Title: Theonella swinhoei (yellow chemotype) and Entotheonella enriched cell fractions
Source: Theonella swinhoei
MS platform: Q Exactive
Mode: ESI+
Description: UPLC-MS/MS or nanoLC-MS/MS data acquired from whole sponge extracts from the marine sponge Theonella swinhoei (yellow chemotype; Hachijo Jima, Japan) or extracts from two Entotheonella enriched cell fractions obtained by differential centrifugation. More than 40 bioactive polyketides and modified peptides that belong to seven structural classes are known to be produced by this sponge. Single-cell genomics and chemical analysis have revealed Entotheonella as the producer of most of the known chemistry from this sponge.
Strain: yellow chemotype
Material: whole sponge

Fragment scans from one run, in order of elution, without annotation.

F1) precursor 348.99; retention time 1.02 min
TALL (>30%): 98.9847
MEDIUM (10-30%): 80.9485 / 90.9772 / 107.9672 / 113.0601 / 139.0156
SHORT (<10%): 88.9787 / 135.0032 / 176.9895 / 190.0507

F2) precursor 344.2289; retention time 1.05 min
TALL (>30%): 98.9847
MEDIUM (10-30%): 89.0603 / 174.9922
SHORT (<10%): 80.9485 / 133.0861 / 176.9892

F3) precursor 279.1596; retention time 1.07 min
TALL (>30%): 149.0233
MEDIUM (10-30%): 57.0707 / 80.9485 / 113.0600
SHORT (<10%): 81.0009 / 90.9772 / 109.0319 / 150.0266 / 226.8933 / 277.1407

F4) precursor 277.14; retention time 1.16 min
TALL (>30%): 149.0234
MEDIUM (10-30%): 80.9485 / 277.1412
SHORT (<10%): 81.0009 / 90.9773 / 107.9673 / 109.0320 / 135.0034 / 190.0509

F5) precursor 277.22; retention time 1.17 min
TALL (>30%): 149.0235
MEDIUM (10-30%): 80.9486
SHORT (<10%): 81.0009 / 90.9773 / 107.9673 / 109.0320 / 135.0034 / 190.0511

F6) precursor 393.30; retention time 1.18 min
TALL (>30%): 149.0234
MEDIUM (10-30%): 88.9788 / 90.9773 / 107.9673 / 113.0601 / 135.0030 / 150.0268 / 190.0509
SHORT (<10%): 167.0340 / 393.2963

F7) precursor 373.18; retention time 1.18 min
TALL (>30%): 91.0580 / 285.0096 / 286.0099
MEDIUM (10-30%): 90.9772 / 268.9775 / 287.0072 / 299.0617 / 355.0699 / 373.1827
SHORT (<10%): 89.0603

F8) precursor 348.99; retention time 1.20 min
TALL (>30%): 98.9847
MEDIUM (10-30%): 80.9485 / 90.9772 / 107.9672 / 113.0601 / 135.0033 / 139.0155
SHORT (<10%): 82.9456 / 88.9789 / 176.9893

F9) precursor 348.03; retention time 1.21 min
TALL (>30%): 98.9847
MEDIUM (10-30%): 174.9922 / 176.9892 / 272.9820
SHORT (<10%): 80.9485 / 90.9772 / 107.9672 / 135.0030 / 139.0155 / 190.0508

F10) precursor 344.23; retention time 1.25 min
TALL (>30%): 98.9847 / 174.9922
MEDIUM (10-30%): 89.0603 / 133.0861
SHORT (<10%): 80.9485 / 107.9672 / 135.0031 / 176.9891 / 251.0000 / 252.9969

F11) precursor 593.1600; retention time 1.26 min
TALL (>30%): 91.0580 / 285.0094
MEDIUM (10-30%): 73.0475 / 80.9485 / 107.9672 / 167.0555 / 190.0509 / 239.0949 / 286.0095 / 299.0615

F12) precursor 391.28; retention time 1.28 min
TALL (>30%): 149.0235
MEDIUM (10-30%): 90.9773 / 107.9673 / 150.0268
SHORT (<10%): 89.0604 / 91.0581 / 135.0032 / 167.0340 / 190.0510 / 356.0706
